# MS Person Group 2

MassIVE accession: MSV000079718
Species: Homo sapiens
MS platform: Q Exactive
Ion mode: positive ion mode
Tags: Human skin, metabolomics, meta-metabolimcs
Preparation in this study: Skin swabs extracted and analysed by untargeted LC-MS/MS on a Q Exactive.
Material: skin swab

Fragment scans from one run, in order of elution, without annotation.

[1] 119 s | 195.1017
195.1039 100%
89.0602 92%
107.0495 90%
135.0804 63%
163.0753 60%
167.0702 55%
151.0386 37%
137.0961 37%
151.0753 33%
95.0496 32%

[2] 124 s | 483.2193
483.2194 100%
181.0493 6%
184.0738 2%
263.0842 1%
439.1914 1%
151.0403 1%
123.0450 1%
231.0686 1%
137.0972 1%
85.0293 1%

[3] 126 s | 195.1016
135.0805 100%
195.1040 85%
89.0602 76%
137.0961 43%
149.0961 40%
139.0389 40%
177.0910 39%
107.0858 36%
153.0910 36%
93.0703 36%

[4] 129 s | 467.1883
449.1779 100%
450.1814 33%
287.1242 26%

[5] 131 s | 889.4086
265.1432 100%
247.1327 19%
266.1466 17%
193.0858 10%
111.0445 6%
217.1226 5%
199.1119 4%
187.1120 4%
235.1324 3%

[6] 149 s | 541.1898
181.0495 100%
219.1015 15%
182.0529 12%
289.1067 6%
209.0807 5%
331.1538 4%
220.1048 4%
151.0755 4%
199.0600 4%
181.0880 4%

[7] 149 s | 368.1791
236.1393 100%
218.1288 44%
237.1426 16%
148.0505 7%
219.1321 7%
351.2148 4%
139.0502 3%
99.0445 3%
89.0602 3%

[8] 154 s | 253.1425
253.1410 100%
217.1223 23%
235.1325 19%
121.0650 18%
109.0651 17%
99.0445 11%
209.1173 9%
107.0859 9%
189.1272 9%
81.0705 9%

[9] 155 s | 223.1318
223.1306 100%
207.1378 34%
99.0445 34%
123.0806 26%
109.0651 17%
149.0961 16%
121.1014 16%
119.0857 15%
95.0496 15%
137.0961 14%

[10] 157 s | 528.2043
181.0494 100%
182.0528 11%
199.0600 8%
325.0915 8%
343.1021 6%
155.0702 4%

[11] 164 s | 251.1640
251.1677 100%
169.1223 93%
133.1013 79%
93.0704 79%
125.0963 69%
123.0807 67%
111.0808 66%
151.1118 54%
99.0445 51%
175.1118 50%

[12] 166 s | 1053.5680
1053.5653 100%
181.0524 1%
167.0718 1%
137.0609 1%
640.6204 1%
971.7083 1%
1032.9274 1%
145.8949 1%
932.7319 1%
268.3288 1%

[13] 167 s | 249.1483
249.1507 100%
191.1062 36%
159.0805 34%
123.0806 33%
133.1013 29%
231.1377 29%
99.0445 29%
189.1273 29%
109.0651 27%
149.0961 27%

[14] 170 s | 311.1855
311.1824 100%
151.0390 86%
209.1171 49%
125.0599 37%
125.0962 27%
99.0445 26%
107.0859 25%
123.0806 24%
95.0860 23%
109.0651 21%

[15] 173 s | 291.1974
99.0445 100%
291.2002 95%
123.0806 91%
127.1119 91%
125.0963 85%
163.1118 80%
109.0651 76%
107.0859 75%
95.0860 75%
119.0857 67%

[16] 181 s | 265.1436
265.1466 100%
249.1522 39%
99.0445 38%
231.1381 35%
109.0651 29%
191.1067 27%
107.0859 27%
123.0807 26%
93.0704 26%
95.0497 25%

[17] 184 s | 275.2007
149.0960 100%
147.1167 91%
135.0804 88%
275.2047 86%
119.0858 86%
123.0807 83%
93.0704 76%
133.1011 75%
125.0964 74%
107.0859 74%

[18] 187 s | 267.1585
267.1618 100%
99.0445 64%
249.1524 44%
123.0806 42%
209.1205 40%
151.0753 39%
95.0860 38%
107.0859 38%
191.1065 38%
109.0651 38%

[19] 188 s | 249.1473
249.1506 100%
109.0652 24%
145.1031 22%
99.0445 21%
85.0654 18%
93.0714 17%
191.1066 17%
131.0873 17%
123.0806 16%
189.1275 16%

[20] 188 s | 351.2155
351.2205 100%
99.0445 8%
109.0651 6%
123.0806 5%
125.0963 5%
107.0859 5%
293.1773 5%
153.0911 5%
333.2073 4%
149.0962 4%

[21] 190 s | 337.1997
337.1981 100%
109.0651 7%
99.0445 7%
125.0962 6%
123.0806 6%
107.0859 6%
215.1309 6%
149.0960 5%
95.0860 5%
111.0807 5%

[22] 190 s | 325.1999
325.2040 100%
99.0445 97%
137.0598 89%
109.0652 71%
125.0962 69%
251.1618 64%
163.0753 63%
123.0806 61%
107.0859 58%
95.0860 55%

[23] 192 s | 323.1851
323.1824 100%
99.0445 14%
109.0650 10%
123.0806 9%
181.0495 8%
107.0859 7%
125.0962 7%
95.0496 7%
135.0805 7%
95.0860 7%

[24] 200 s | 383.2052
383.2103 100%
123.0437 71%
99.0445 64%
117.0913 59%
115.0757 50%
125.0962 46%
97.0652 43%
107.0859 43%
95.0860 42%
251.1254 40%

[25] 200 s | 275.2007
189.1273 100%
121.1014 49%
95.0860 44%
107.0858 43%
151.0390 38%
147.1167 34%
93.0704 34%
119.0857 31%
109.1015 31%
111.0808 29%

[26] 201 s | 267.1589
267.1574 100%
99.0445 73%
249.1483 56%
209.1171 52%
107.0859 48%
109.0651 47%
123.0806 47%
95.0860 47%
93.0704 45%
81.0705 44%

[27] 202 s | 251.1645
85.0654 100%
251.1677 90%
93.0704 85%
133.1013 75%
99.0445 72%
123.0806 69%
125.0963 67%
107.0859 67%
175.1119 67%
169.1224 62%

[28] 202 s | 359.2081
125.0963 100%
99.0445 100%
209.1172 81%
167.0704 78%
143.0703 77%
83.0861 73%
181.0495 70%
107.0859 67%
111.0808 64%
295.1897 61%

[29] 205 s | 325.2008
99.0445 100%
107.0859 87%
123.0807 84%
127.1119 80%
125.0963 76%
95.0861 75%
109.0651 72%
81.0705 66%
325.2039 65%
93.0704 65%

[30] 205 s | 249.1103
249.1138 100%
99.0445 13%
93.0703 13%
123.0806 13%
107.0495 12%
109.0652 12%
107.0859 11%
133.1013 11%
85.0654 11%
105.0702 11%

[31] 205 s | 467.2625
467.2602 100%
99.0445 13%
251.1251 13%
449.2513 13%
125.0962 13%
109.0652 10%
123.0807 10%
351.1834 8%
165.0903 8%
107.0860 8%

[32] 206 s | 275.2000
189.1273 100%
95.0860 56%
107.0859 52%
176.0469 49%
121.1013 48%
109.0651 43%
147.1168 41%
149.0962 41%
133.1013 41%
119.0857 39%

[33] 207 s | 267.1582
267.1617 100%
99.0445 81%
107.0860 73%
249.1522 71%
181.1223 70%
209.1173 68%
97.0653 62%
95.0860 61%
121.1014 57%
109.0652 57%

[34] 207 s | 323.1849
323.1825 100%
99.0445 33%
135.0805 33%
109.0651 25%
107.0859 24%
123.0806 24%
86.0970 23%
125.0963 21%
91.0548 21%
153.0909 21%

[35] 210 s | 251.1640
251.1624 100%
93.0704 51%
133.1012 45%
107.0859 40%
247.0851 37%
123.0806 32%
109.1015 31%
147.1168 30%
125.0962 29%
151.1118 27%

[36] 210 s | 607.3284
607.3299 100%
95.0497 5%
107.0858 5%
109.0650 4%
83.0498 4%
81.0341 4%
81.0704 4%
93.0703 4%
184.0739 4%
181.0495 3%

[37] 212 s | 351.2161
351.2143 100%
293.1743 22%
209.1169 13%
183.1015 13%
99.0445 11%
333.2053 11%
251.1251 10%
149.0961 9%
107.0859 9%
93.0704 8%

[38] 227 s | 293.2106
99.0445 100%
107.0859 92%
99.0809 85%
251.1064 84%
95.0860 81%
277.2203 80%
151.1118 79%
125.0962 78%
93.0704 77%
81.0705 71%

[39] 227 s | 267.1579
267.1565 100%
209.1171 27%
249.1483 24%
95.0859 22%
107.0859 19%
81.0705 19%
99.0445 19%
121.1014 17%
165.1275 16%
93.0704 16%

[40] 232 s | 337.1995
337.1981 100%
95.0860 12%
109.0651 10%
123.0806 10%
107.0858 10%
99.0444 9%
93.0703 9%
125.0962 8%
133.1013 8%
95.0496 8%

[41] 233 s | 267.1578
267.1565 100%
209.1171 17%
95.0860 13%
249.1485 12%
99.0444 12%
107.0859 12%
121.1014 11%
81.0704 11%
123.0806 11%
93.0704 10%

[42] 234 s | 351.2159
351.2140 100%
99.0444 19%
95.0859 14%
107.0858 13%
123.0806 13%
109.0651 13%
125.0961 13%
93.0704 11%
121.1012 10%
81.0704 10%

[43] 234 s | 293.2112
107.0859 100%
95.0860 92%
93.0704 88%
99.0445 87%
123.0806 85%
81.0705 76%
149.0961 75%
125.0962 73%
293.2151 71%
105.0702 69%

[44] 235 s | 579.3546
579.3517 100%
125.0962 10%
89.0603 9%
463.2673 8%
167.0703 8%
107.0857 7%
109.0651 7%
123.0805 7%
521.3095 6%
99.0445 6%

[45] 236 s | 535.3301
535.3276 100%
125.0962 7%
137.0598 6%
309.1673 6%
227.1270 6%
517.3178 5%
419.2437 5%
477.2855 4%
109.0651 4%
123.0806 4%

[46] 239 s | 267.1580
267.1568 100%
99.0445 50%
249.1483 44%
209.1177 39%
107.0859 38%
231.1379 35%
81.0705 34%
95.0860 32%
93.0703 32%
109.0287 32%

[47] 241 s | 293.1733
293.1771 100%
107.0859 67%
95.0860 63%
99.0445 62%
93.0704 59%
123.0806 56%
147.1168 50%
99.0809 49%
123.0419 49%
127.1119 45%

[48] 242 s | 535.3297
535.3266 100%
125.0963 7%
137.0597 6%
335.1833 6%
107.0859 5%
517.3174 5%
93.0703 4%
109.0652 4%
95.0860 4%
309.1670 4%

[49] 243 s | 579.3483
579.3462 100%
125.0962 10%
89.0603 8%
107.0859 7%
463.2682 6%
437.2509 6%
95.0861 5%
123.0807 5%
93.0704 5%
363.2137 5%

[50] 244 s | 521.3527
521.3510 100%
125.0963 8%
107.0860 8%
123.0806 6%
95.0861 5%
109.1015 5%
137.0598 5%
109.0651 5%
93.0705 5%
149.0960 4%

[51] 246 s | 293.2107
151.1118 100%
95.0496 76%
209.1172 75%
107.0859 62%
95.0860 59%
93.0704 56%
149.0961 50%
123.0806 50%
81.0705 50%
275.2049 49%

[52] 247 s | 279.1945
279.1982 100%
109.0651 96%
125.0962 67%
105.0703 63%
107.0859 61%
95.0860 60%
81.0705 58%
127.1119 44%
93.0704 44%
91.0547 43%

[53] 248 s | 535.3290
535.3267 100%
125.0963 10%
477.2821 8%
107.0859 8%
335.1829 7%
109.0652 6%
137.0600 6%
81.0705 6%
95.0859 6%
93.0704 6%

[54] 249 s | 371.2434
371.2410 100%
109.1015 49%
97.1017 24%
125.0963 23%
173.1174 17%
107.0859 14%
229.1434 13%
81.0705 13%
199.1328 11%
83.0861 10%

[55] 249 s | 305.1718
305.1730 100%
95.0860 6%
289.1843 6%
81.0705 6%
107.0858 6%
109.0652 5%
123.0807 5%
135.0805 5%
95.0495 5%
93.0703 5%

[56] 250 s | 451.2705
451.2707 100%
125.0962 18%
107.0859 18%
99.0445 17%
95.0860 14%
109.0651 14%
123.0806 14%
81.0704 12%
351.2145 12%
93.0704 12%

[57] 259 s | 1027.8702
240.2320 100%
343.2951 22%
241.2354 15%
344.2988 5%

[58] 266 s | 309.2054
99.0445 100%
291.1998 94%
95.0860 92%
107.0859 90%
93.0704 83%
125.0962 78%
123.0807 78%
81.0705 76%
109.0651 73%
99.0809 68%

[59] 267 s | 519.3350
519.3350 100%
125.0962 10%
107.0858 10%
95.0860 8%
95.0497 7%
93.0705 7%
81.0705 7%
109.1014 7%
99.0446 7%
149.0961 6%

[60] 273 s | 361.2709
226.2163 100%
227.2196 20%

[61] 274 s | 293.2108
107.0858 100%
275.2001 88%
177.1636 86%
125.0962 81%
95.0859 78%
121.1013 72%
151.1116 66%
81.0705 64%
93.0703 62%
123.0805 53%

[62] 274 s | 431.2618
431.2614 100%
133.0649 2%
125.0962 2%
107.0858 1%
298.2739 1%
81.0705 1%
95.0860 1%
93.0703 1%
287.1460 1%
171.1380 1%

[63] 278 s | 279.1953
125.0598 100%
95.0860 94%
279.1992 79%
81.0705 74%
93.0704 61%
109.1015 58%
121.1013 57%
107.0858 56%
127.1119 52%
111.1171 52%

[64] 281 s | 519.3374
519.3332 100%
125.0963 9%
107.0860 9%
95.0860 8%
109.1016 7%
81.0705 6%
123.0806 6%
111.0809 5%
109.0650 5%
93.0704 5%

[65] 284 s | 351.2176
351.2142 100%
107.0858 21%
95.0860 20%
93.0704 19%
81.0704 17%
125.0964 16%
99.0446 14%
109.1015 13%
119.0858 13%
133.1013 13%

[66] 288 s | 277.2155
95.0860 100%
93.0704 86%
81.0705 83%
107.0859 81%
121.1014 66%
105.0703 60%
109.1015 58%
135.1169 58%
109.0651 53%
119.0858 52%

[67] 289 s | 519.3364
519.3327 100%
125.0964 10%
107.0859 10%
95.0860 8%
81.0705 8%
109.1015 7%
93.0704 7%
133.1014 6%
119.0858 6%
123.0807 6%

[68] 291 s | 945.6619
268.2633 100%
269.2666 20%
371.3266 11%
268.2360 4%

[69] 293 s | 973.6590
268.2633 100%
269.2666 18%
371.3266 11%

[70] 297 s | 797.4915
797.4892 100%
125.0963 16%
227.1270 14%
95.0859 14%
107.0858 13%
81.0705 11%
95.0495 10%
93.0705 10%
123.0807 10%
133.1014 9%

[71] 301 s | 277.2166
277.2204 100%
95.0860 95%
93.0704 88%
81.0705 84%
107.0859 77%
121.1014 61%
135.1169 58%
109.1015 55%
105.0703 50%
119.0857 49%

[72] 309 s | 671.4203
107.0859 100%
95.0860 94%
125.0962 86%
109.1015 85%
81.0705 77%
227.1308 68%
89.0602 67%
93.0703 66%
121.1014 64%
133.1012 54%

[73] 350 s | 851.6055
851.6060 100%
89.0602 1%

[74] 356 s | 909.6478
909.6478 100%
89.0602 2%
117.0926 1%
173.1560 1%
87.0454 1%
133.0874 1%
115.1127 1%

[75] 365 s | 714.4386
589.4284 100%
590.4318 39%
633.4544 17%
634.4578 15%
591.4340 5%
89.0602 5%
635.4603 4%

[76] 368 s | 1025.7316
1025.7319 100%
115.1131 1%
117.0924 1%
173.1560 1%
174.1589 1%

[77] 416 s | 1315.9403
1315.9414 100%
316.4576 2%
173.1547 2%
165.6636 2%
87.1934 2%
77.1712 2%

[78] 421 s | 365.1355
365.1357 100%
89.0610 10%
151.0981 5%
110.0728 5%
133.0878 3%
319.2297 3%
325.0989 3%
303.2361 3%
176.0963 2%
108.0496 2%

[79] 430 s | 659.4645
659.4643 100%
419.2564 6%
117.0927 6%
171.1405 5%
89.0609 4%
491.2845 2%
115.0769 2%
87.0452 2%
420.2642 2%
492.2840 2%

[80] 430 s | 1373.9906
1373.9779 100%
767.2089 6%
1260.0872 5%
606.0978 5%
241.9594 4%
299.7655 4%
305.2741 4%
247.8101 4%

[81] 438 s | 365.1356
365.1366 100%
151.0991 9%
89.0610 4%
110.0727 3%
303.2350 3%
202.1118 2%
319.2281 2%
112.0885 2%
81.0710 2%
93.0590 2%

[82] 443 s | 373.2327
327.2270 100%
90.9771 87%
373.2353 37%
328.2307 32%
329.2473 5%
254.2510 5%
80.9486 4%
158.9656 4%
300.1175 3%
315.1980 3%

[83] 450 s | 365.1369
365.1363 100%
90.9774 4%
162.9992 4%
110.0726 3%
151.0982 3%
184.8906 3%
89.0608 2%
303.2332 2%
98.9858 2%
135.0054 2%

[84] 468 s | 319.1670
319.1664 100%
184.8890 24%
274.8549 15%
90.9773 5%
234.8637 3%
256.8481 3%
149.0730 3%
272.8594 3%
252.8782 3%
278.1418 2%

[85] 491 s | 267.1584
244.8856 100%
267.1566 89%
216.8943 50%
234.9013 41%
245.8883 16%
99.0454 13%
249.1509 13%
209.1192 7%
125.0608 7%
81.0709 6%

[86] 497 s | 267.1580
244.8855 100%
267.1566 74%
216.8941 50%
234.9011 30%
99.0456 20%
249.1524 13%
109.0659 7%
189.1290 7%
245.8889 7%
209.1193 7%

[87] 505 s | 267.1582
244.8858 100%
267.1566 85%
216.8910 56%
234.9015 31%
209.1201 20%
99.0454 15%
95.0866 11%
243.8920 10%
231.1400 7%
245.8891 6%

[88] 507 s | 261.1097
261.1118 100%
237.9082 81%
84.9607 11%
149.0245 8%
239.9130 7%
151.9416 7%
245.9083 6%
78.1083 5%
130.1247 5%

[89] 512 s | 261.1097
261.1123 100%
237.9079 49%
84.9610 26%
149.0247 12%
256.9443 6%
137.0948 5%

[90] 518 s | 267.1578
267.1567 100%
244.8861 68%
216.8911 39%
234.9019 25%
209.1205 19%
99.0453 15%
249.1521 12%
191.1081 6%
95.0866 6%
245.8889 6%

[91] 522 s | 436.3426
149.0233 100%
167.0358 16%
150.0282 15%
335.8344 4%
422.0429 3%
248.1626 3%

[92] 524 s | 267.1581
267.1563 100%
244.8858 75%
216.8913 48%
234.9051 22%
99.0454 18%
209.1201 16%
249.1519 15%
191.1083 8%
245.0492 7%
125.0973 7%
